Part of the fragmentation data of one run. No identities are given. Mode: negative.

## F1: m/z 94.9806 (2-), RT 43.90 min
76.9698 100
94.9806 54

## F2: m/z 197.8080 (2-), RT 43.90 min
160.8423 42
162.8394 100
197.8082 61

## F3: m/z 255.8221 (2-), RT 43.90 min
219.8457 100

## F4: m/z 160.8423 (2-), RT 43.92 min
116.9178 1
145.8910 1
160.8423 100

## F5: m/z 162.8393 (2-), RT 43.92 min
119.0503 1
162.8394 100

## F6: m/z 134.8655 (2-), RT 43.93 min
134.8655 100
135.0453 1

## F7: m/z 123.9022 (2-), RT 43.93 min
123.9022 100

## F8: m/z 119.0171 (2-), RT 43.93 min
60.9746 3
76.9697 37
94.9806 12
101.0065 5
117.0014 3
119.0171 100
137.0278 3

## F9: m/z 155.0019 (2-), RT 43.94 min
57.9751 27
58.9836 28
59.0134 100
69.6051 26
71.6519 27
76.5339 26
95.0503 36
111.0453 31
111.0817 43
113.0608 65
113.1224 26
120.9032 26
127.0765 37
139.8924 51

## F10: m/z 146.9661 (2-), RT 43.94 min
61.9879 100

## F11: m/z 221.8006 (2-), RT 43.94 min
123.9022 100
221.8007 14

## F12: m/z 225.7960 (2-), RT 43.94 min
123.9022 26
125.8999 100
127.8975 26
225.7962 23

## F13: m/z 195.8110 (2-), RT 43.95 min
160.8422 100
195.8112 42

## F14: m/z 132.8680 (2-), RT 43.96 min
63.5696 1
132.8680 100

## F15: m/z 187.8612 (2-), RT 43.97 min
61.9879 17
141.8683 100
159.8789 30
187.8613 5

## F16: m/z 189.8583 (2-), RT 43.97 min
61.9879 21
143.8652 100
161.8760 29
189.8583 6

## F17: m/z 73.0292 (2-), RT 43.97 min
58.7903 1
59.2644 1
61.5725 1
63.2115 1
68.0120 1
73.0292 100

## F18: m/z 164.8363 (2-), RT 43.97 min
71.4660 1
85.9530 1
98.1573 1
115.6871 1
121.0295 1
149.0096 2
153.4869 1
164.8363 100
167.5614 1
168.8406 1

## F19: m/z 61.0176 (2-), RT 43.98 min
60.9925 1
61.0176 100

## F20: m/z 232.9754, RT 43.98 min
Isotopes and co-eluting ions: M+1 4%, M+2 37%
59.0133 100
188.9859 6

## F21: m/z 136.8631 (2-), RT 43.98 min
50.3416 1
59.0133 9
91.6334 1
92.9771 9
93.0346 1
94.9806 3
119.0174 1
136.8630 100

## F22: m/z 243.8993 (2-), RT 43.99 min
61.9879 100
151.9136 4
197.9066 40
243.8994 5

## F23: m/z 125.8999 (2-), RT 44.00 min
125.8999 100
125.9289 2
126.0560 1

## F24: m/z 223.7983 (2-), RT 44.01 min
123.9022 100
125.9000 87
223.7984 23

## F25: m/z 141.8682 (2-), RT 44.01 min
56.5476 1
58.1575 1
59.0133 14
60.0167 18
61.2462 1
69.3880 1
90.1265 1
98.7439 1
99.9259 2
108.8378 1
126.5342 1
141.8682 100
150.3158 2
159.8789 25

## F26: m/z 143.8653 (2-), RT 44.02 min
51.9187 2
54.4785 2
55.9073 2
61.7197 2
61.9878 5
83.0501 2
83.9106 2
91.6326 5
111.8092 2
123.4149 2
126.0562 13
143.8652 100
154.7785 2
161.8760 26

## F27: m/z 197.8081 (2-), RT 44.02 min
160.8423 31
162.8393 100
197.8082 56

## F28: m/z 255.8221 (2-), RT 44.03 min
219.8457 100

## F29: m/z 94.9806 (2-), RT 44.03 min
76.9698 100
94.9806 55

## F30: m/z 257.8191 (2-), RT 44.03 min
219.8457 50
221.8427 100

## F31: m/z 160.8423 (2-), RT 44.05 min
145.8909 1
160.8423 100

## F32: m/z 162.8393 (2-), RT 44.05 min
119.0502 1
162.8393 100

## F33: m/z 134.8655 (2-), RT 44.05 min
134.8655 100
135.0455 1

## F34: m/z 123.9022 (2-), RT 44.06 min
123.9022 100

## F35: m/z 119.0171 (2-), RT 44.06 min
60.9746 3
76.9697 37
94.9806 13
101.0066 4
117.0015 2
119.0171 100

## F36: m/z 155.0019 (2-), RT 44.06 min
57.9751 26
59.0133 57
89.3008 23
91.6316 26
91.6340 40
95.0500 36
113.0611 100
133.0404 27
137.0612 41
139.8924 47
159.3436 25
169.8540 23
172.9581 26
174.8357 26

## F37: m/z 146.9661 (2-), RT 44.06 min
61.9879 100

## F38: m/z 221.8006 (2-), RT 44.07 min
123.9022 100
221.8007 15

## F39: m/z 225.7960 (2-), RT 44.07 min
123.9022 24
125.9000 100
127.8975 28
225.7960 27

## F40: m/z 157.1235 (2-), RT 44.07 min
57.9751 7
59.0133 3
61.5286 2
97.0659 3
111.0817 2
112.9226 38
113.0609 4
113.0973 2
139.0766 4
157.1235 100

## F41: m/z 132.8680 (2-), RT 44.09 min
132.8680 100
132.9294 3

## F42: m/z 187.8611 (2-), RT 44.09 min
61.9879 16
141.8683 100
159.8789 25
187.8613 5

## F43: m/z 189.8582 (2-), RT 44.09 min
61.9879 22
143.8652 100
161.8759 28
189.8583 7

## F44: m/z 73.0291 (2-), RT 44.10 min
54.2238 1
62.0744 1
65.5442 1
69.1962 1
69.4083 1
73.0292 100
76.1751 1
83.1299 1
87.9490 1
88.2167 1

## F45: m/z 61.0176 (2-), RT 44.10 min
60.9926 1
61.0176 100

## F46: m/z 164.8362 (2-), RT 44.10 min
59.5259 1
85.3031 1
91.6331 1
93.0345 1
96.1909 1
121.0293 1
121.8147 1
134.1818 1
142.7094 1
144.1281 1
149.0094 2
158.2043 1
164.8362 100
179.8176 1

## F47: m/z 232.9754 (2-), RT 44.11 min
59.0133 100
188.9857 8
214.9142 6

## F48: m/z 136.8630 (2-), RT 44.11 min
59.0133 8
91.6325 1
92.9771 9
93.0346 2
94.9806 3
136.8630 100

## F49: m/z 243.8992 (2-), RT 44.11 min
61.9879 100
197.9066 38
243.8997 5

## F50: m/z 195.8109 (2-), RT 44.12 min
160.8423 100
195.8113 42

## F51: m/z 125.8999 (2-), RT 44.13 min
125.8999 100
125.9290 2
126.0562 1

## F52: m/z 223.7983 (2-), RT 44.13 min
123.9022 100
125.8999 86
126.0561 6
223.7984 31

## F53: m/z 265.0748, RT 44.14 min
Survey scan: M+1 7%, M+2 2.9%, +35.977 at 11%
59.0133 100
85.0293 5
96.9601 4

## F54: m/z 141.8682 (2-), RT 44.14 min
59.0133 21
60.0167 18
69.9676 1
83.5234 1
97.8820 2
99.9259 2
101.0137 2
103.2653 2
106.8149 2
112.0301 2
123.6357 2
134.4592 2
141.8683 100
159.8789 28

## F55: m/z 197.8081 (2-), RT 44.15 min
160.8423 40
162.8394 100
197.8083 59

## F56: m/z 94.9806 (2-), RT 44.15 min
76.9698 100
94.9806 60

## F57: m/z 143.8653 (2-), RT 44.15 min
61.9878 14
64.3961 3
65.9980 4
83.0501 4
84.7821 3
89.1408 4
90.9525 3
91.6328 9
97.8930 4
126.0561 14
136.6496 3
139.6282 3
143.8652 100
161.8760 24

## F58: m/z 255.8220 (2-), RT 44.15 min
219.8457 100

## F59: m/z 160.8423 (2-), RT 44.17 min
116.9177 1
145.8908 1
160.8423 100

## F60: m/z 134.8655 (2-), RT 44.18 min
61.6536 1
134.8655 100

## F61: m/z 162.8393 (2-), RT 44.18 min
119.0503 1
162.8393 100

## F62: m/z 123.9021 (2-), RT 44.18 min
123.9022 100

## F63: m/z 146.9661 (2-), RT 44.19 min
61.9879 100

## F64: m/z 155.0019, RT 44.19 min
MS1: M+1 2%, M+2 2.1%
57.9751 93
71.0202 40
98.8785 48
111.0816 52
113.0608 42
123.0090 54
134.1103 47
139.8923 100

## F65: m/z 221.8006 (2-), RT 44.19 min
123.9022 100
221.8007 12

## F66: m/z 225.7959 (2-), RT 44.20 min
123.9022 32
125.8999 100
127.8975 29
225.7960 28

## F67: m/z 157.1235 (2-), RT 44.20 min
57.9751 4
59.0133 8
91.6324 2
97.0659 7
112.7073 2
112.9226 33
113.0608 7
113.0973 7
115.8437 2
115.9479 2
139.0768 3
146.0364 2
157.1236 100
165.4273 2

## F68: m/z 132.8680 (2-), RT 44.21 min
132.8680 100
132.9295 3

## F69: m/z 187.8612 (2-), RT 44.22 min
61.9879 15
141.8683 100
159.8788 28
187.8613 5

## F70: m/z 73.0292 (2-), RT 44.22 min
52.8609 1
54.2099 1
57.0053 1
65.4285 1
67.2776 1
68.4844 1
70.3613 1
73.0292 100
74.8772 1
78.5711 1

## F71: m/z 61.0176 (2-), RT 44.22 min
60.9926 1
61.0176 100

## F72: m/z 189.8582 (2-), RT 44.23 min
61.9879 26
143.8651 100
161.8760 28

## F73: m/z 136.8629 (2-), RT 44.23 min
59.0133 8
91.6318 1
92.9771 8
93.0345 2
94.9806 2
119.0172 1
136.8630 100

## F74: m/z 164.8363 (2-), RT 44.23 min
58.9477 1
62.1441 1
77.9467 1
78.3816 1
79.9993 1
107.4429 1
121.0296 1
121.5284 1
123.8510 1
130.1423 1
149.0096 2
164.8362 100

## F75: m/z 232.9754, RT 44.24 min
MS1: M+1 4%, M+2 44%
59.0133 100
188.9858 6
214.9143 8

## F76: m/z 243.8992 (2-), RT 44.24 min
61.9879 100
197.9066 38
243.8996 5

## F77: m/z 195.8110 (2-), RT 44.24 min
160.8423 100
195.8112 40

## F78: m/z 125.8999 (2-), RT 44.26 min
125.8999 100
125.9290 3

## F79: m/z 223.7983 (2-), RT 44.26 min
123.9022 100
125.8999 82
223.7984 26

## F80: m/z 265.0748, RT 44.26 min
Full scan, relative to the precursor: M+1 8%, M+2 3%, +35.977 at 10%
59.0133 100

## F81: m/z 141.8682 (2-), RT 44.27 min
53.9372 2
59.0133 26
60.0167 15
69.3425 2
75.3723 2
75.4530 2
94.9614 2
99.9258 2
108.6153 2
109.6101 2
111.9569 2
134.7319 2
141.8682 100
159.8788 28

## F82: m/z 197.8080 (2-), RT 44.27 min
160.8423 33
162.8393 100
197.8082 64

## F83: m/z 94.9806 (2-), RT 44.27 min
76.9698 100
94.9806 56

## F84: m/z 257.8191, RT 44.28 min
219.8456 48
221.8426 100

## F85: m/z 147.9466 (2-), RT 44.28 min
103.9568 100
147.9469 4

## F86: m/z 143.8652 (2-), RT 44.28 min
61.9878 16
76.4835 3
83.0500 4
83.7602 3
85.9013 3
86.0701 4
95.5967 4
100.0769 5
123.8174 4
125.4412 3
126.0560 21
132.6841 4
143.8652 100
161.8758 23

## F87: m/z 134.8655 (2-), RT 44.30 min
134.8655 100
135.0452 2

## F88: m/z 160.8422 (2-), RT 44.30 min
116.9178 1
145.8907 2
160.8423 100

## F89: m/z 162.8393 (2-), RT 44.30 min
119.0502 1
162.8393 100

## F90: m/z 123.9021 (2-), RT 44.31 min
123.9022 100

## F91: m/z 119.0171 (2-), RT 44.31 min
60.9746 2
61.9878 2
76.9697 38
94.9806 14
101.0065 6
117.0014 3
119.0171 100
137.0277 2

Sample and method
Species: Mus musculus
Mass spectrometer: Thermo Exactive Plus Orbitrap
Time: 9 h
Genotype: wild type
Method: HILIC, negative mode
Material: bone marrow-derived macrophages
Treatment: medium control (no LPS, complete medium)
This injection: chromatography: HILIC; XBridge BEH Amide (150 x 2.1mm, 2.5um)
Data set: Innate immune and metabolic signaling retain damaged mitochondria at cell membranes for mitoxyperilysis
